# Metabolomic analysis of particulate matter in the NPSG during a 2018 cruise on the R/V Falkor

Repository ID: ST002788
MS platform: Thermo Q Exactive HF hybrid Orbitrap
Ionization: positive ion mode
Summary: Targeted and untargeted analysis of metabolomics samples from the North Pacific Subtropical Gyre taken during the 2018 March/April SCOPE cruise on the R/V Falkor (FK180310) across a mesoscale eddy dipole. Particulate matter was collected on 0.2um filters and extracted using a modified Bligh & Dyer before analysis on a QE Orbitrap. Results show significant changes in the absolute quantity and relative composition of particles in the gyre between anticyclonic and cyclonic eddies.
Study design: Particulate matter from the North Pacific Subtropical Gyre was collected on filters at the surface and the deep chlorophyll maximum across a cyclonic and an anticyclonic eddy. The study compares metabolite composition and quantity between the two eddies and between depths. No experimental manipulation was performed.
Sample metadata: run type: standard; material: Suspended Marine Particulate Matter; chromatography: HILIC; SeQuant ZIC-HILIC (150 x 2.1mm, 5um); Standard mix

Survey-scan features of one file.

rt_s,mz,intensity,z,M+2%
834,310.952,5.8e4,-,-
834,702.857,5.7e4,-,-
834,423.899,5.4e4,-,-
834,584.813,5.0e4,-,-
834,264.013,4.4e4,-,-
834,98.069,3.4e4,-,-
835,595.000,1.1e5,-,-
835,700.861,7.8e4,-,-
835,369.955,7.6e4,-,-
835,354.924,6.6e4,-,-
835,295.988,6.4e4,-,-
835,247.025,6.4e4,-,-
835,279.159,5.9e4,-,-
835,464.877,4.9e4,-,-
836,822.991,1.3e5,-,-
836,294.938,9.1e4,-,-
836,584.913,8.6e4,-,-
836,585.862,7.6e4,-,-
836,235.950,6.5e4,-,-
836,683.830,5.9e4,-,-
836,151.148,5.0e4,-,-
836,137.060,4.9e4,-,-
836,512.843,4.8e4,-,-
836,127.112,4.4e4,-,-
836,251.916,4.4e4,-,-
836,169.134,4.4e4,-,-
837,422.898,2.7e5,-,-
837,250.017,2.0e5,-,-
837,228.196,1.1e5,-,-
837,83.038,1.0e5,-,-
837,480.005,9.9e4,-,-
837,609.862,7.5e4,-,-
837,395.951,6.2e4,-,-
837,338.911,5.7e4,-,-
837,598.893,5.5e4,-,-
837,551.873,4.7e4,-,-
837,83.039,4.4e4,-,-
837,191.107,4.2e4,-,-
837,206.990,7.8e4,-,-
837,237.148,6.3e4,-,-
837,570.833,6.2e4,-,-
837,483.899,6.0e4,-,-
837,699.808,5.0e4,-,-
837,235.938,4.9e4,-,-
837,123.092,4.6e4,-,-
837,152.047,4.4e4,-,-
838,251.985,1.3e5,-,-
838,95.049,9.8e4,-,-
838,91.543,9.3e4,-,-
838,182.045,5.7e4,-,-
839,178.997,8.7e4,-,-
839,99.532,7.0e4,-,-
839,253.180,4.1e4,-,-
840,396.914,1.2e5,-,-
840,379.938,6.4e4,-,-
840,283.154,5.8e4,-,-
840,195.088,5.7e4,-,-
840,163.968,5.5e4,-,-
840,477.905,4.6e4,-,-
840,150.091,4.4e4,-,-
840,228.131,4.4e4,-,-
841,386.931,1.2e5,-,-
841,385.935,1.2e5,-,-
841,255.123,7.0e4,-,-
841,226.180,6.9e4,-,-
841,241.107,6.5e4,-,-
841,461.928,5.9e4,-,-
841,163.112,5.8e4,-,-
841,205.998,5.5e4,-,-
841,259.117,3.3e4,-,-
842,292.014,1.9e5,-,-
842,363.960,1.6e5,1,35
842,299.981,9.5e4,-,-
842,167.154,8.5e4,-,-
842,322.946,7.9e4,-,-
842,253.143,7.0e4,-,-
842,205.994,6.4e4,-,-
842,177.091,4.8e4,-,-
842,705.800,4.5e4,-,-
842,138.027,4.1e4,-,-
843,349.968,6.5e4,-,-
843,96.045,6.2e4,-,-
843,180.102,5.6e4,-,-
843,400.912,5.2e4,-,-
843,165.064,4.9e4,-,-
843,327.993,4.4e4,-,-
843,136.076,4.3e4,-,-
843,135.102,4.2e4,-,-
844,95.546,3.6e4,-,-
848,119.090,6.1e4,-,-
848,183.138,5.1e4,-,-
848,332.207,4.1e4,-,-
848,179.143,3.9e4,-,-
849,473.958,6.2e4,-,-
849,273.133,5.2e4,-,-
849,210.061,4.7e4,-,-
849,225.148,4.6e4,-,-
849,84.045,4.4e4,-,-
849,168.102,4.2e4,-,-
849,256.030,4.0e4,-,-
849,147.117,3.3e4,-,-
849,95.050,9.4e4,-,-
849,213.160,4.3e4,-,-
849,425.044,3.9e4,-,-
850,304.977,8.9e4,-,-
850,248.076,8.4e4,-,-
850,212.212,7.2e4,-,-
850,167.071,7.0e4,-,-
850,336.326,6.0e4,-,-
850,143.070,5.2e4,-,-
850,499.824,4.8e4,-,-
850,341.196,4.6e4,-,-
850,199.133,4.6e4,-,-
850,172.097,4.5e4,-,-
850,126.091,3.8e4,-,-
850,223.023,3.7e4,-,-
850,292.139,3.7e4,-,-
850,142.123,3.7e4,-,-
850,113.096,3.6e4,-,-
850,73.065,3.4e4,-,-
850,224.077,3.4e4,-,-
851,169.050,1.0e5,-,-
851,115.123,7.7e4,-,-
851,199.181,6.3e4,-,-
851,274.274,5.6e4,-,-
851,103.087,5.5e4,-,-
851,85.077,5.3e4,-,-
851,169.134,4.7e4,-,-
851,258.134,4.6e4,-,-
851,241.155,4.5e4,-,-
851,228.232,4.4e4,-,-
851,207.102,4.0e4,-,-
851,269.175,3.9e4,-,-
851,244.191,3.9e4,-,-
851,87.045,3.8e4,-,-
851,112.084,3.7e4,-,-
851,142.086,3.7e4,-,-
851,320.170,3.7e4,-,-
851,160.097,3.7e4,-,-
851,184.105,3.7e4,-,-
851,249.185,3.5e4,-,-
852,286.967,5.9e4,-,-
852,201.963,5.8e4,-,-
852,173.081,5.1e4,-,-
852,299.149,3.6e4,-,-
853,283.282,1.2e5,-,-
853,277.199,5.4e4,-,-
853,141.139,4.7e4,-,-
853,146.081,4.4e4,-,-
853,83.039,4.1e4,-,-
854,243.978,8.6e4,-,-
854,219.174,7.5e4,-,-
854,150.027,6.0e4,-,-
854,285.029,5.9e4,-,-
854,229.107,5.3e4,-,-
855,244.975,1.1e5,-,-
855,309.041,1.0e5,-,-
855,350.964,8.7e4,-,-
855,245.138,5.2e4,-,-
855,226.976,4.8e4,-,-
855,85.065,4.7e4,-,-
855,243.207,4.1e4,-,-
855,105.066,4.0e4,-,-
855,262.985,4.0e4,-,-
855,209.154,4.0e4,-,-
855,327.993,3.9e4,-,-
855,239.164,3.5e4,-,-
856,224.979,2.6e5,-,-
856,348.967,2.2e5,-,-
856,73.077,5.7e4,-,-
856,100.040,4.7e4,-,-
856,136.112,4.6e4,-,-
856,174.113,4.4e4,-,-
856,411.989,4.3e4,-,-
856,97.040,4.2e4,-,-
856,228.123,3.9e4,-,-
856,340.348,3.9e4,-,-
856,167.093,3.5e4,-,-
857,138.066,3.8e4,-,-
858,94.547,2.6e5,-,-
858,269.035,1.8e5,-,-
858,266.007,3.9e4,-,-
858,199.169,3.6e4,-,-
859,185.154,4.0e4,-,-
859,122.968,3.9e4,-,-
860,130.098,3.6e4,-,-
860,178.123,3.5e4,-,-
860,153.058,3.3e4,-,-
861,468.904,4.6e4,-,-
861,139.087,3.5e4,-,-
862,202.180,3.8e4,-,-
863,253.180,3.8e4,-,-
863,344.916,3.7e4,-,-
863,123.112,3.5e4,-,-
863,195.025,1.7e5,-,-
863,95.049,7.8e4,-,-
863,297.049,4.5e4,-,-
863,302.196,4.4e4,-,-
863,346.222,3.5e4,-,-
864,126.035,4.5e4,-,-
